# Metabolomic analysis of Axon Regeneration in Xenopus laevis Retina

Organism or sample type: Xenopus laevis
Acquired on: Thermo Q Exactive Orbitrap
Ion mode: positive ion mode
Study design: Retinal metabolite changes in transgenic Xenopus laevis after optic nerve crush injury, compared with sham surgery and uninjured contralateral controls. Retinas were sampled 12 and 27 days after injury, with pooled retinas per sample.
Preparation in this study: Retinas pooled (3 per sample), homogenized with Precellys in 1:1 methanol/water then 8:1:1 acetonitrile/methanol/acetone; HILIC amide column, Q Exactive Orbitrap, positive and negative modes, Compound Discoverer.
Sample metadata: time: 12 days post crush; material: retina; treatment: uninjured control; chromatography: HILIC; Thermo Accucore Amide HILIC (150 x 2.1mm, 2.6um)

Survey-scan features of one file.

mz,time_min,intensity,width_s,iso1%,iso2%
752.5141,1.91,1.0e6,4,8,-
399.3074,1.91,1.0e6,4,-,-
438.3781,1.91,1.0e6,4,-,-
729.4175,1.91,1.0e6,5,-,-
148.0966,1.91,1.0e6,4,-,-
391.1928,1.91,9.9e5,4,-,-
389.2501,1.91,9.9e5,6,-,-
465.2606,1.91,9.7e5,8,-,-
219.0948,1.91,9.7e5,7,-,-
526.4304,1.91,9.6e5,4,-,-
511.0850,1.91,9.6e5,4,-,-
703.3791,1.91,9.4e5,6,-,-
669.4174,1.91,9.2e5,4,-,-
479.0949,1.91,9.0e5,4,-,-
230.2475,1.91,8.9e5,4,-,-
570.4566,1.91,8.9e5,4,-,-
303.1410,1.91,8.9e5,7,-,-
271.1512,1.91,8.8e5,8,-,-
399.2499,1.91,8.8e5,4,-,-
459.3283,1.91,8.8e5,8,-,-
150.1276,1.91,8.6e5,9,-,-
334.2865,1.91,8.6e5,4,-,-
424.3625,1.91,8.5e5,4,-,-
499.2212,1.91,8.4e5,7,-,-
159.1127,1.91,8.4e5,4,-,-
329.1929,1.91,8.4e5,9,-,-
366.3210,1.91,8.4e5,5,-,-
454.3728,1.91,8.2e5,9,-,-
115.1231,1.91,8.1e5,4,-,-
272.2580,1.91,8.0e5,5,-,-
117.1024,1.91,8.0e5,5,-,-
240.9667,1.91,7.9e5,7,-,-
462.2412,1.91,7.8e5,4,-,-
512.4147,1.91,7.7e5,9,-,-
116.1435,1.91,7.5e5,12,-,-
276.2684,1.91,7.3e5,10,-,-
453.1667,1.91,7.3e5,4,-,-
316.3208,1.91,7.2e5,5,-,-
445.3123,1.91,7.1e5,10,-,-
468.3888,1.91,7.0e5,4,-,-
